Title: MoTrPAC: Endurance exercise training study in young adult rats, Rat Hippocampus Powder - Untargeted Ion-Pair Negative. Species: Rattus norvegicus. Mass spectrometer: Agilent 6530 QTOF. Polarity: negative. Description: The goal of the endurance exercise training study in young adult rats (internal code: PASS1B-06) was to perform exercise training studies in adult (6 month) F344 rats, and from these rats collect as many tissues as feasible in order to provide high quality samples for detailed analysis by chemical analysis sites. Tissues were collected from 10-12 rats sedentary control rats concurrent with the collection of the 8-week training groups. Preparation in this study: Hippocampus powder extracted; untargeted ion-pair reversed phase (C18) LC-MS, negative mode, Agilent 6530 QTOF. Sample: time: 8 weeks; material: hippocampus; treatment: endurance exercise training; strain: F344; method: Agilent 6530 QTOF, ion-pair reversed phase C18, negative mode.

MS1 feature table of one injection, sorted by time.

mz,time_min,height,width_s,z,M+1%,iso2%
427.119,4.70,1.1e3,9,-,-,-
99.926,4.72,1.7e3,6,-,-,-
404.064,4.74,1.5e3,10,-,-,-
102.976,4.75,3.1e3,12,-,-,-
164.072,4.75,1.2e3,10,-,-,-
652.179,4.79,1.1e3,18,-,-,-
141.017,4.82,1.7e3,16,-,-,-
529.926,4.82,1.4e3,12,-,-,-
556.970,4.82,1.0e3,30,-,-,-
236.970,4.85,1.2e3,18,-,-,-
569.103,4.87,3.8e3,16,1,26,-
627.018,4.89,1.7e3,12,-,-,-
660.053,4.89,1.7e3,14,-,-,-
645.089,4.90,2.3e3,15,-,-,-
603.041,4.90,1.5e3,13,-,-,-
365.918,4.90,1.3e3,21,-,-,-
516.954,4.90,1.3e3,6,-,-,-
620.134,4.90,1.3e3,13,-,-,-
657.947,4.90,1.2e3,14,-,-,-
533.104,4.90,1.0e3,6,-,-,-
234.976,4.92,1.7e3,29,-,-,-
975.206,4.94,3.7e3,10,1,41,16
997.189,4.94,1.6e3,11,-,-,-
1013.153,4.94,1.1e3,8,-,-,-
634.153,4.95,1.5e3,13,-,-,-
651.105,4.95,1.1e3,17,-,-,-
383.112,4.97,1.1e3,15,-,-,-
511.952,5.02,1.1e3,31,-,-,-
480.985,5.07,1.1e3,41,-,-,-
217.004,5.15,1.7e3,14,-,-,-
762.208,5.15,1.0e3,7,-,-,-
425.081,5.17,2.1e3,9,1,31,-
429.950,5.17,1.2e3,10,-,-,-
134.895,5.19,1.6e3,12,-,-,-
274.105,5.19,1.3e3,8,-,-,-
742.147,5.20,1.7e3,6,-,-,-
933.160,5.20,1.0e3,10,-,-,-
447.061,5.22,1.0e3,14,-,-,-
549.038,5.24,1.0e3,11,-,-,-
467.035,5.25,2.2e3,10,-,-,-
